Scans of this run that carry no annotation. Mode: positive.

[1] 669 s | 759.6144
134.0934; 38
150.0671; 31
158.9738; 46
199.1028; 38
216.9244; 43
235.0977; 32
238.1408; 30
352.7973; 32
390.3205; 37
401.9424; 32
430.9163; 30
488.7995; 35
533.3368; 35
535.3183; 44
536.3332; 32
555.2332; 33
619.3878; 36
646.4645; 34
647.4515; 72
647.5631; 33
648.4416; 89
690.4772; 62
691.4869; 35
721.6223; 32
756.5350; 34
757.3619; 32
757.5637; 100
757.9809; 30

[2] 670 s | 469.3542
133.0671; 16
135.0558; 16
184.8858; 12
189.0139; 13
226.9417; 12
237.9067; 14
242.2889; 12
264.9259; 11
279.0487; 16
286.9838; 13
291.7540; 13
325.9987; 14
329.1867; 13
340.2961; 12
352.8037; 12
375.0464; 18
395.1905; 13
431.8203; 12
440.6744; 12
444.1909; 16
463.2630; 17
464.2991; 13
466.3167; 19
466.3610; 15
466.5324; 100
467.2999; 14
467.3633; 15
467.5365; 99

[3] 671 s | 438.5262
161.0896; 61
185.9076; 62
186.2279; 57
214.2439; 61
215.2563; 77
242.2822; 100
257.2916; 59
257.9017; 75
268.9681; 52
270.3211; 59
282.1059; 74
304.2631; 65
304.9995; 62
316.2023; 54
319.0186; 70
321.8545; 51
322.8658; 55
330.1734; 67
353.6979; 61
353.7578; 67
362.7004; 54
410.9774; 54
418.9969; 57
419.2373; 51
435.8540; 51

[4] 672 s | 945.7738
226.9472; 19
250.8896; 6
298.1459; 6
301.2192; 7
349.9499; 6
374.1561; 9
375.1668; 12
388.2188; 6
438.5049; 9
441.2933; 6
494.5544; 11
495.5704; 8
530.3154; 6
555.2084; 6
589.3371; 8
593.2668; 7
691.5095; 8
701.4681; 7
719.4568; 8
832.4867; 7
832.5870; 11
865.5521; 7
875.5615; 6
881.6573; 8
941.6155; 6
941.6808; 27
942.6857; 19
943.7177; 100

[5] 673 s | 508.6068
144.0336; 31
172.9742; 31
208.9552; 30
242.2893; 31
249.2658; 29
254.2815; 32
256.2681; 29
261.2206; 29
270.3181; 34
271.3073; 35
284.8372; 41
306.8959; 30
306.9285; 30
307.2040; 30
374.8928; 34
387.7683; 32
408.7980; 41
413.3861; 31
421.0042; 32
433.8706; 41
468.7545; 34
469.3279; 100
470.3281; 37
492.5683; 31
505.3047; 38
505.5105; 34
506.4730; 31
506.5657; 68

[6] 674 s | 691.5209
158.9634; 14
169.0488; 14
226.9474; 9
235.1208; 11
263.1596; 38
264.1691; 15
273.1817; 10
284.8096; 11
320.2350; 11
321.2414; 18
348.2281; 10
349.2216; 10
353.1220; 10
365.2250; 12
380.2247; 12
395.2240; 10
449.2510; 9
466.2507; 11
519.3561; 10
548.4005; 24
556.8596; 10
564.3663; 9
577.3748; 31
578.3758; 19
579.3839; 29
580.3972; 13
688.5651; 9
689.4935; 100

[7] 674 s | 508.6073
146.1115; 25
190.9065; 25
245.0973; 25
254.2991; 23
256.2601; 20
256.3015; 35
270.7234; 27
284.2926; 19
298.3105; 21
302.7959; 25
314.8019; 20
327.3510; 26
363.7885; 20
374.1523; 21
374.8842; 40
442.3636; 20
449.0781; 22
453.7888; 21
462.4105; 22
465.0506; 22
469.3263; 100
470.3316; 30
471.3250; 46
501.0666; 20
506.1179; 26
506.5120; 24
506.5667; 21
507.0900; 23

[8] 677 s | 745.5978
59.8900; 16
132.9847; 21
158.9606; 47
218.9162; 16
226.9494; 38
272.1407; 18
335.2236; 20
410.1886; 17
448.2068; 17
459.3143; 19
477.3211; 23
494.5734; 19
521.3163; 58
522.3174; 22
522.8218; 19
523.3111; 32
561.5441; 18
604.6754; 19
608.3564; 18
633.4373; 47
634.4374; 24
635.4429; 31
693.3690; 18
709.3798; 100
710.3892; 17
742.5093; 26
742.8105; 27
744.0775; 18

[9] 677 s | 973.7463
201.0875; 20
226.9505; 94
261.1147; 20
265.1275; 19
294.9405; 22
326.1805; 27
350.2223; 22
351.1044; 39
362.9273; 66
400.1796; 25
418.1858; 25
430.9084; 25
507.3067; 31
522.5902; 22
523.5981; 22
702.8750; 46
770.8419; 37
798.5196; 23
801.5558; 27
838.8380; 22
838.8840; 20
910.6232; 31
911.6544; 37
912.6555; 24
913.6454; 20
915.6259; 19
970.6625; 92
971.6738; 100

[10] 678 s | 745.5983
158.9645; 20
174.9426; 16
195.0649; 17
226.9491; 39
297.0540; 28
323.8319; 17
350.1583; 17
380.2833; 18
410.1857; 27
430.9068; 18
451.0799; 17
474.9013; 16
494.5674; 17
503.2969; 18
521.3049; 37
522.3153; 29
524.3144; 19
608.9149; 19
621.0910; 18
633.4339; 100
634.3467; 16
634.4417; 47
635.4411; 26
709.3817; 43
709.5095; 20
710.3302; 18
724.5047; 16
743.5458; 17

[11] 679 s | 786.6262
187.0744; 9
205.0843; 8
207.0989; 7
215.0688; 10
217.0834; 4
226.9526; 6
233.0801; 17
235.0985; 7
251.0905; 28
261.0755; 23
279.0858; 100
280.0898; 14
297.0970; 29
298.0981; 10
353.1675; 5
505.2788; 9
617.3975; 24
618.3997; 9
674.4568; 5
675.4576; 4
677.4226; 18
678.4248; 10
729.5294; 26
730.5314; 12
784.5681; 10

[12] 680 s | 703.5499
136.0361; 5
158.9645; 23
226.9495; 35
286.1442; 6
294.9344; 6
322.1698; 8
362.9265; 22
367.1346; 8
368.1365; 5
423.1906; 6
430.9150; 63
431.9169; 9
461.2537; 9
462.2822; 6
469.3297; 8
479.2603; 43
480.2627; 14
498.9031; 16
566.8806; 12
568.8932; 7
591.3860; 100
592.3904; 27
593.3927; 6
700.4385; 5
700.5551; 7
701.4446; 13
701.4907; 7
701.5450; 8

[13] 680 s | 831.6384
146.1174; 53
158.9614; 45
216.9179; 44
226.9491; 41
238.8534; 32
239.0011; 34
243.9370; 28
263.0831; 30
297.2224; 26
362.9230; 33
406.9409; 35
426.3213; 33
494.5658; 28
549.3483; 26
556.8561; 47
557.8663; 30
566.8920; 27
607.3400; 44
608.3284; 30
609.3528; 37
665.4454; 25
695.5248; 27
703.4551; 29
719.4630; 100
719.5331; 30
720.4689; 33
721.4833; 49
759.5551; 30

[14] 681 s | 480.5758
109.1027; 63
191.8957; 58
226.2563; 57
228.2365; 69
228.2693; 69
237.1405; 53
238.0363; 50
242.9220; 63
243.2882; 61
256.2947; 54
286.3141; 53
302.2155; 60
348.3888; 64
361.0770; 56
365.7551; 57
370.1914; 57
416.3703; 76
421.4540; 78
436.8445; 67
438.4350; 63
441.3087; 100
443.3747; 51
451.3264; 51
465.5375; 65
478.4727; 63
478.5224; 57
478.5572; 51
478.7318; 72

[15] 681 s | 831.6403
151.1149; 24
158.9631; 36
179.1111; 31
184.8864; 23
226.9519; 100
285.0929; 25
352.8272; 20
354.8901; 21
362.9222; 22
412.2100; 26
470.3206; 22
495.2090; 21
498.9022; 48
543.4223; 20
556.8711; 24
563.2343; 22
564.3779; 21
569.5149; 22
608.3432; 26
608.3961; 21
719.4748; 70
720.2541; 23
720.4739; 34
722.5313; 20
782.6162; 22
793.5671; 23
808.9922; 20
828.6249; 34

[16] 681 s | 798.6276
90.9803; 42
124.0912; 41
158.9626; 57
159.9628; 41
174.9326; 37
226.9543; 100
228.9496; 36
242.9189; 41
248.1049; 47
295.0823; 41
320.8562; 46
351.2290; 50
362.6709; 42
362.9221; 50
388.8549; 37
430.9113; 85
447.3017; 41
495.5860; 37
522.6129; 44
547.3777; 38
547.8249; 37
592.8334; 38
619.5016; 39
686.4619; 45
687.4646; 54
703.8703; 39
743.5707; 37
794.5522; 37

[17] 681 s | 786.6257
187.0728; 7
205.0865; 13
207.1012; 8
215.0718; 7
223.0941; 6
233.0797; 33
235.0994; 9
251.0920; 22
261.0749; 15
262.0781; 10
279.0869; 100
280.0893; 16
289.1413; 7
297.0970; 31
298.1025; 14
335.1493; 6
353.1598; 9
361.2341; 6
417.2955; 6
505.2733; 10
547.2846; 5
617.4037; 17
672.4304; 8
677.4240; 17
678.4326; 14
729.5306; 28
730.5320; 13
784.5687; 8

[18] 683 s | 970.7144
146.1131; 35
215.1222; 20
226.9506; 94
235.1065; 19
294.9427; 26
351.1108; 54
362.9273; 19
372.1865; 19
418.1876; 31
430.9163; 23
461.2476; 21
494.5729; 37
498.9048; 23
634.8810; 20
646.1652; 19
702.8605; 34
703.5054; 21
798.5178; 17
829.5330; 19
861.5907; 21
898.5762; 20
910.6351; 58
912.6796; 19
913.6744; 35
914.6742; 18
967.5353; 18
970.7059; 100
970.7219; 79

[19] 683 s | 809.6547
146.1164; 80
158.9655; 67
198.9846; 67
202.9856; 64
207.0922; 64
226.9469; 83
233.0910; 98
261.0792; 68
268.9521; 68
278.0560; 83
293.1705; 68
294.0913; 71
297.0951; 65
300.1531; 65
362.9115; 65
418.9811; 68
432.9136; 67
437.2212; 77
463.3152; 91
526.4274; 80
527.3502; 89
635.3989; 73
727.9814; 80
740.0598; 79
745.5623; 100
779.8839; 74
805.6626; 68
807.6204; 71

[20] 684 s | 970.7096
146.1159; 100
158.9672; 26
226.9507; 63
261.1155; 32
307.1199; 29
329.2048; 26
351.1046; 45
352.1051; 35
362.9205; 62
372.1782; 76
400.1709; 37
401.1813; 39
418.1852; 34
419.1828; 30
430.9145; 31
498.8999; 26
523.6121; 47
566.8743; 25
634.8876; 29
703.5181; 38
770.8550; 57
802.5439; 27
834.7965; 25
838.8458; 42
911.6494; 30
913.6821; 39
914.6768; 50
968.7110; 43

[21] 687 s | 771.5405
57.0218; 5
158.9613; 8
226.9508; 23
236.1392; 5
362.9275; 10
430.9162; 8
479.2685; 9
498.8965; 9
499.9016; 5
566.8873; 11
591.3807; 13
591.4708; 4
592.3884; 7
593.3959; 4
703.5116; 100
704.5125; 67
704.7255; 4
705.5145; 17
769.6634; 6

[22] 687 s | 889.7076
158.9625; 6
200.9492; 5
226.9508; 8
328.1543; 6
362.9223; 9
374.1532; 7
422.1487; 5
531.2386; 9
549.2462; 5
550.2686; 5
560.2430; 5
591.2552; 15
592.2670; 7
608.2629; 7
609.2825; 14
610.2714; 8
611.2866; 6
646.4006; 6
663.4016; 7
775.5433; 9
776.5471; 5
825.6013; 6
826.6200; 8
885.6213; 32
886.6300; 32
886.7533; 5
887.5712; 23
887.6570; 100

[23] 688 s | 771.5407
140.8367; 4
150.0598; 4
158.9600; 10
226.9513; 32
227.0175; 6
227.9500; 5
294.9395; 9
362.9267; 16
391.3870; 4
430.9166; 15
479.2727; 9
498.9068; 19
561.3939; 6
566.9130; 9
591.3910; 17
592.3909; 8
634.8837; 5
702.8341; 5
703.5125; 100
704.5174; 43
705.5255; 21
706.5206; 5

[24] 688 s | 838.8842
135.1187; 10
161.1002; 11
202.0173; 12
226.9524; 95
233.0870; 16
247.1497; 10
261.0771; 16
279.0852; 19
280.0879; 10
282.2137; 12
297.0977; 18
362.8758; 15
362.9190; 21
430.9181; 27
461.2790; 10
494.5677; 12
498.9084; 19
566.8911; 30
584.2496; 10
591.4005; 13
634.8845; 27
651.4872; 19
702.8583; 40
703.5079; 100
704.5115; 43
728.5207; 16
729.5002; 17
770.8595; 11

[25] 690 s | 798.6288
118.0711; 11
156.9986; 13
158.9657; 12
190.1157; 11
226.9499; 36
227.9550; 11
236.1817; 12
243.9276; 11
362.9321; 15
418.3822; 12
430.9124; 26
462.2017; 14
473.1770; 11
498.8940; 25
523.5891; 11
553.3531; 11
574.3393; 40
575.3444; 14
644.1830; 12
686.4610; 100
686.5366; 15
687.4634; 32
688.4728; 12
718.2719; 11
794.5328; 12
794.5845; 11
795.5485; 13
796.5522; 18

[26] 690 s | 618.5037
154.9578; 8
158.0977; 8
158.9660; 11
175.9050; 8
199.8276; 8
207.1013; 18
211.1183; 8
226.1451; 8
226.9488; 22
257.9305; 9
275.2453; 9
277.1406; 11
279.1953; 8
290.2469; 9
291.2005; 13
292.2032; 13
311.1232; 10
346.2721; 53
348.2766; 8
373.2604; 13
390.2622; 100
390.3171; 11
391.2695; 54
417.4382; 8
494.5798; 10
519.0372; 8
520.5800; 8
581.4805; 17

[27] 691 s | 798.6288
118.0796; 16
119.0874; 14
158.9620; 20
167.1807; 17
189.0959; 16
226.9478; 53
311.1227; 14
315.2260; 15
318.1692; 15
345.2408; 15
347.2147; 14
362.9305; 29
401.9569; 15
430.9151; 18
462.1967; 18
498.9008; 64
562.5665; 17
566.8889; 25
574.3291; 72
575.3374; 34
630.9153; 15
633.3823; 15
649.9281; 15
686.4553; 100
687.4609; 65
733.4620; 15
742.5260; 18
797.0402; 16

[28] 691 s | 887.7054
158.9670; 11
214.1566; 10
226.9517; 13
318.1728; 11
328.1458; 10
346.1594; 10
356.1447; 9
374.1597; 16
390.2641; 10
501.3029; 9
515.2392; 8
528.8641; 12
531.2310; 14
591.2535; 20
592.2635; 15
593.2626; 10
609.2712; 18
610.2696; 11
632.3995; 9
712.4659; 10
775.5297; 26
776.5402; 10
777.5146; 11
824.6030; 25
825.5993; 14
826.6113; 9
884.6196; 100
885.6251; 96

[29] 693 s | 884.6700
226.9492; 70
310.1408; 36
328.1552; 33
364.1776; 28
374.1608; 72
391.2896; 33
393.1872; 42
495.5581; 32
533.2250; 28
548.2520; 38
550.2764; 33
591.2553; 100
592.2599; 38
609.2665; 66
610.2689; 38
643.4654; 44
645.4005; 45
663.4024; 36
712.4680; 42
713.4740; 28
770.8715; 28
772.4990; 37
773.4834; 41
775.5290; 89
776.5373; 90
824.5933; 53
825.6017; 49
826.5920; 59

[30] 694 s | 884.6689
200.9562; 28
226.9499; 85
294.9331; 30
303.1797; 31
328.1509; 83
329.1664; 28
346.1661; 34
374.1589; 55
375.1630; 37
392.1644; 40
522.6122; 31
531.2413; 49
549.2520; 37
559.2271; 56
591.2562; 79
592.2580; 32
609.2655; 28
610.2731; 40
623.4136; 35
660.3795; 41
703.5059; 34
713.4794; 46
772.4961; 37
775.5252; 71
820.0446; 29
824.5961; 100
825.5978; 28
826.5817; 31

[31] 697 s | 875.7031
114.0767; 21
146.1619; 21
172.1324; 21
227.0062; 24
260.1624; 17
271.1503; 17
300.9508; 17
305.1703; 45
363.0086; 39
393.4650; 18
403.0380; 18
421.2617; 18
431.0078; 17
464.3495; 16
466.3290; 21
481.1454; 21
588.5245; 17
703.6650; 18
709.0457; 16
760.6915; 32
762.7019; 16
763.7176; 64
764.7292; 30
816.7591; 25
833.4024; 17
872.8351; 50
873.8518; 100
873.9894; 20

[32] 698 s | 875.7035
159.0407; 64
227.0578; 54
251.2158; 30
283.3201; 36
305.2526; 46
307.2404; 35
325.2510; 29
353.0117; 30
362.3326; 37
363.1047; 55
410.4739; 29
416.4486; 34
431.1138; 35
498.2030; 31
504.7473; 31
534.5132; 33
594.5782; 35
605.7502; 36
651.7310; 31
703.8600; 30
736.1270; 30
761.8956; 65
763.9018; 58
764.9245; 35
808.0244; 41
873.0208; 39
874.0556; 100
874.1616; 35

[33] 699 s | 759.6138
115.0757; 36
154.1268; 40
159.0390; 55
177.0955; 34
227.0614; 37
229.2556; 38
285.1089; 47
297.3486; 36
310.2837; 35
363.1031; 36
431.4707; 48
432.4596; 35
521.5630; 37
535.5872; 47
548.6709; 36
557.1091; 34
567.8136; 40
587.7284; 74
647.7528; 100
648.7769; 38
656.3027; 33
683.9803; 34
685.7464; 41
701.9214; 33
728.8427; 36
756.9495; 36
757.4135; 36
757.9260; 74

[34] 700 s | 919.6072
146.1877; 17
227.0589; 40
351.2771; 15
438.7180; 27
503.4872; 12
504.5012; 16
519.4885; 11
531.4941; 14
564.5304; 11
591.5415; 35
592.5509; 30
677.6272; 31
745.8442; 14
746.8649; 13
782.9505; 15
788.9375; 15
805.9012; 11
832.9446; 15
833.9440; 12
853.9915; 14
858.0308; 17
873.9541; 11
885.4087; 11
901.9905; 25
902.9832; 14
916.1453; 12
917.0727; 13
918.0757; 100

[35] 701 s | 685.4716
159.0361; 48
185.2216; 52
229.2434; 58
243.0429; 58
253.1882; 79
254.1968; 49
272.2060; 49
301.3715; 52
321.3993; 53
327.2998; 57
357.1116; 54
363.1032; 100
402.1195; 49
506.6004; 49
533.3906; 64
575.4191; 56
575.7137; 61
596.7245; 50
619.6003; 57
619.7298; 54
619.8207; 68
632.1863; 53
671.3304; 52
682.8218; 78
682.9591; 74
683.7480; 79
683.7855; 76
683.8401; 58

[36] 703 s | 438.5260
214.1873; 89
259.2779; 98
323.1467; 65
371.3419; 46
394.3726; 67
406.3900; 100
429.3393; 67

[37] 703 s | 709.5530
147.1949; 6
227.0617; 10
239.8710; 5
257.0038; 7
257.2719; 5
325.1395; 5
327.2356; 5
363.0990; 5
383.3228; 11
439.4134; 39
440.4193; 8
495.5022; 100
496.5100; 55
497.5087; 11
498.5208; 6
551.5911; 58
552.5988; 24
553.5981; 15
607.6818; 32
608.6834; 7
659.8054; 5
663.7728; 75
663.8987; 5
664.7719; 42
665.7789; 8
705.8628; 17
706.8564; 12
707.8616; 6

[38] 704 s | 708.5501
383.3169; 7
439.4128; 18
440.4137; 9
495.5018; 100
496.5077; 28
497.5102; 10
551.5937; 50
552.5968; 17
553.5985; 4
592.6669; 5
607.6754; 19
608.6836; 9
663.7697; 59
664.7728; 28
665.7720; 11
704.8535; 25
705.8530; 21

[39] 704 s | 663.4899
159.0400; 10
227.0599; 23
307.2579; 10
327.2394; 10
362.8820; 7
363.1064; 9
363.3465; 8
383.3237; 26
384.3260; 8
384.4487; 6
408.3981; 9
411.9420; 7
439.4100; 84
440.4180; 27
440.4618; 7
495.5037; 100
496.4301; 7
496.5008; 28
503.5988; 6
551.5933; 25
552.5927; 7
553.6018; 13
607.6793; 45
608.6884; 7
610.7031; 7
659.7910; 7
661.7641; 10
661.8578; 7

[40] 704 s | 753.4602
68.9877; 6
124.1039; 5
159.0460; 4
166.1584; 5
227.0625; 10
271.2404; 4
317.1938; 5
510.5811; 5
550.7228; 5
640.9993; 4
681.3566; 4
685.7605; 100
685.8676; 9
686.7634; 38
687.7714; 11
688.7713; 5
693.2610; 5
693.6804; 5
709.7190; 23
710.7261; 22
711.7241; 29
712.7227; 10
750.8400; 7
751.3583; 4

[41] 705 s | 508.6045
159.2017; 88
201.0425; 76
272.1493; 82
345.0074; 100
372.3438; 72
438.3650; 96
473.6508; 76
490.0367; 88
493.7856; 74
505.5659; 70
505.7644; 80
506.5138; 74
506.7707; 62

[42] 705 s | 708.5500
383.3241; 6
439.4118; 20
440.4158; 7
495.5020; 100
496.5075; 32
497.5108; 8
551.5908; 43
552.5956; 18
553.6038; 7
607.6830; 13
608.6799; 10
609.7053; 4
663.7718; 53
664.7748; 26
665.7803; 5
704.8572; 10
705.8592; 11

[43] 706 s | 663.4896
184.9783; 4
307.2602; 6
327.2350; 12
363.0995; 10
383.3255; 19
384.3275; 10
412.7503; 5
431.1143; 5
439.4127; 49
440.4165; 17
441.4251; 6
495.5005; 100
496.5059; 31
497.5055; 11
498.5066; 7
551.5893; 19
552.5856; 12
553.5974; 5
607.6777; 38
608.6908; 11
609.6826; 8
631.2634; 5

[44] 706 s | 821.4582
74.0973; 7
86.0510; 6
159.0434; 5
161.1800; 6
162.2096; 6
163.2005; 5
199.0517; 5
207.1970; 5
227.0592; 6
233.1930; 6
234.1972; 5
275.3375; 7
336.3104; 5
348.3174; 6
352.4272; 5
458.4887; 5
557.0004; 7
591.7581; 5
631.8138; 5
685.7622; 100
686.3018; 6
686.7678; 62
687.7783; 12
688.7655; 5
705.7864; 5
753.2034; 7
817.9161; 5
818.9864; 6

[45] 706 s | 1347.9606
227.0616; 11
363.0942; 7
411.2027; 4
431.1256; 4
534.6355; 6
567.1555; 6
635.1635; 4
685.7625; 100
686.7648; 65
687.7712; 18
688.7645; 6
690.8360; 4
699.3069; 4
745.9328; 5
992.2664; 4
995.2159; 4
1013.2581; 4
1253.1948; 4

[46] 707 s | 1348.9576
227.0662; 6
377.3513; 4
431.1201; 8
554.6554; 4
567.1568; 5
654.1926; 5
685.7604; 100
686.7645; 39
686.8734; 5
687.1489; 6
687.7807; 10
688.7809; 6
839.2545; 4
846.0156; 4
925.0334; 5
960.1199; 4
997.1100; 5
1280.3492; 4

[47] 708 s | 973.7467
177.8752; 21
217.0521; 22
227.0615; 100
287.2297; 31
305.2442; 30
307.3027; 30
307.3330; 24
309.2796; 78
333.2595; 26
351.2758; 62
353.2998; 21
363.1000; 48
431.1259; 40
567.1543; 25
568.1835; 27
635.2008; 25
685.7640; 38
686.7815; 21
687.7496; 23
703.2005; 42
783.9562; 25
801.9470; 31
913.1046; 22
914.1185; 65
915.1249; 32
971.1105; 41
971.2053; 40
972.1663; 99

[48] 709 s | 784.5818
107.1470; 6
108.1197; 5
122.1551; 100
123.1527; 27
124.1475; 13
125.1666; 5
128.8368; 7
154.1589; 6
235.2076; 5
243.0387; 9
261.1943; 5
261.2371; 7
279.2194; 7
297.2459; 5
337.2505; 5
363.0917; 7
495.5114; 7
498.5465; 6
515.2852; 6
539.3012; 6
663.7820; 11
685.7664; 33
686.7657; 21
729.8817; 8
780.8928; 6
781.8785; 5
781.9510; 14
782.9642; 12

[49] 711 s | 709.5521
307.2667; 4
363.1018; 4
363.3493; 5
383.3178; 6
439.4183; 19
440.4232; 9
495.3811; 5
495.5052; 100
496.5074; 26
497.5089; 23
498.5156; 4
551.5941; 50
551.6597; 5
552.5942; 32
554.6030; 5
607.6840; 29
608.6888; 15
663.7732; 86
664.7734; 35
665.7797; 10
705.8583; 14
706.8516; 4

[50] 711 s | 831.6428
170.1707; 20
171.1485; 16
173.1623; 18
227.0586; 25
254.2699; 16
271.1102; 17
342.3035; 21
363.1098; 25
476.0948; 14
494.7787; 16
569.2899; 17
589.6163; 31
607.6970; 16
608.7378; 15
626.5980; 15
685.7517; 23
701.7438; 15
701.7949; 20
703.8284; 22
719.8115; 100
720.7715; 15
720.8292; 52
721.8194; 21
765.8652; 15
788.7462; 15
827.8580; 18
829.9099; 17
829.9787; 15

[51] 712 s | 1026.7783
161.1675; 37
227.0616; 100
259.2204; 35
301.3440; 44
333.2548; 67
351.2765; 50
362.4123; 56
363.0884; 79
367.4215; 38
372.3615; 63
418.3919; 52
431.1147; 55
463.5257; 36
499.1589; 52
537.4907; 38
592.7148; 69
685.7595; 74
746.8657; 39
834.0269; 38
888.0779; 40
918.0704; 64
919.0982; 46
960.2257; 37
968.1923; 53
970.2112; 43
970.4001; 37
971.2220; 43
1023.9869; 42

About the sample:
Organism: Cyanobacteria
Acquired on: maXis
Preparation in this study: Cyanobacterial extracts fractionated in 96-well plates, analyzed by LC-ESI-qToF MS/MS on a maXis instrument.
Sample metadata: method: LC-ESI-qToF MS/MS, maXis
Study: Cyanobacteria
